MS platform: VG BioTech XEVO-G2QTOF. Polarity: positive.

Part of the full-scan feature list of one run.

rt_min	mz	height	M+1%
12.78	365.107	3.7e3	13
12.78	106.086	3.4e3	-
12.78	145.954	2.4e3	-
12.78	160.097	1.7e3	-
12.78	94.045	1.6e3	-
12.78	224.993	1.1e3	-
12.78	110.007	8.8e2	-
12.78	383.070	8.2e2	-
12.78	110.020	1.5e3	-
12.78	160.101	1.5e3	-
12.78	178.990	1.0e3	-
12.78	224.989	1.1e3	-
12.78	127.038	9.6e2	-
12.78	223.989	6.3e3	-
12.78	182.962	3.5e3	15
12.78	163.039	9.4e2	-
12.79	302.898	1.2e3	-
12.79	445.049	1.8e3	-
12.79	130.050	1.5e3	-
12.79	220.539	1.1e3	27
12.79	313.906	8.9e2	-
12.79	148.060	1.4e3	-
12.79	291.890	1.1e3	-
12.79	115.962	8.8e2	-
12.79	187.982	1.3e3	-
12.80	182.985	2.5e3	17
12.80	114.016	1.1e3	-
12.80	111.020	5.0e4	-
12.80	139.988	1.1e4	-
12.80	140.995	7.9e3	4
12.80	141.958	1.7e3	-
12.80	181.988	9.9e2	-
12.80	184.985	3.2e4	6
12.80	112.018	2.2e4	-
12.80	90.506	8.4e3	-
12.80	111.521	6.0e3	-
12.80	143.958	5.0e3	5
12.80	91.504	3.8e3	-
12.80	113.016	3.8e3	-
12.80	188.979	1.7e3	-
12.80	293.886	1.0e3	-
12.80	141.983	4.4e3	-
12.80	112.519	3.4e3	-
12.80	131.533	1.7e3	-
12.80	201.974	1.1e3	-
12.80	109.522	8.5e2	-
12.80	154.966	8.2e2	-
12.80	195.994	1.3e3	21
12.80	167.012	8.8e2	-
12.81	156.990	2.2e3	-
12.81	89.506	9.8e2	-
12.81	115.964	1.2e3	-
12.83	182.962	1.3e3	-
12.87	167.998	9.1e2	-
12.87	182.962	1.4e3	-
12.87	195.993	8.8e2	-
12.88	126.971	1.2e3	-
12.88	182.985	1.1e3	-
12.88	111.519	8.7e2	-
12.89	172.956	9.2e2	-
12.89	174.956	9.5e2	-
12.93	254.915	8.3e2	-
12.94	241.884	1.7e3	-
12.94	282.911	1.3e3	-
12.95	169.977	9.9e2	-
12.98	154.990	2.0e3	11
13.00	110.020	5.2e3	-
13.00	89.506	2.1e3	-
13.02	184.985	9.2e2	7
13.03	182.985	3.4e3	-
13.04	169.973	1.2e3	-
13.06	169.977	1.2e3	-
13.09	113.963	2.2e3	-
13.11	171.993	1.1e3	-
13.13	186.956	1.7e3	-
13.17	186.956	2.1e3	-
13.18	128.951	1.5e3	-
13.19	130.966	3.2e3	-
13.24	158.961	6.6e3	-
13.45	159.966	9.8e2	-
13.59	159.968	8.3e2	-
13.59	128.951	9.4e2	-
13.72	182.985	8.4e2	-
13.74	186.955	9.8e2	-
13.76	186.957	8.9e2	22
13.79	135.945	1.3e3	-
13.80	182.986	8.2e2	-
13.85	159.968	9.6e2	-
13.90	118.942	2.1e3	-
14.09	135.945	1.2e3	-
14.14	163.940	9.0e2	-
14.15	186.956	1.0e3	-
14.30	163.940	8.8e2	-
14.37	135.945	1.6e3	-
14.40	163.940	9.4e2	-
14.43	186.956	1.1e3	-
14.61	186.956	1.2e3	-
14.83	186.957	1.3e3	-
14.86	186.957	1.0e3	12
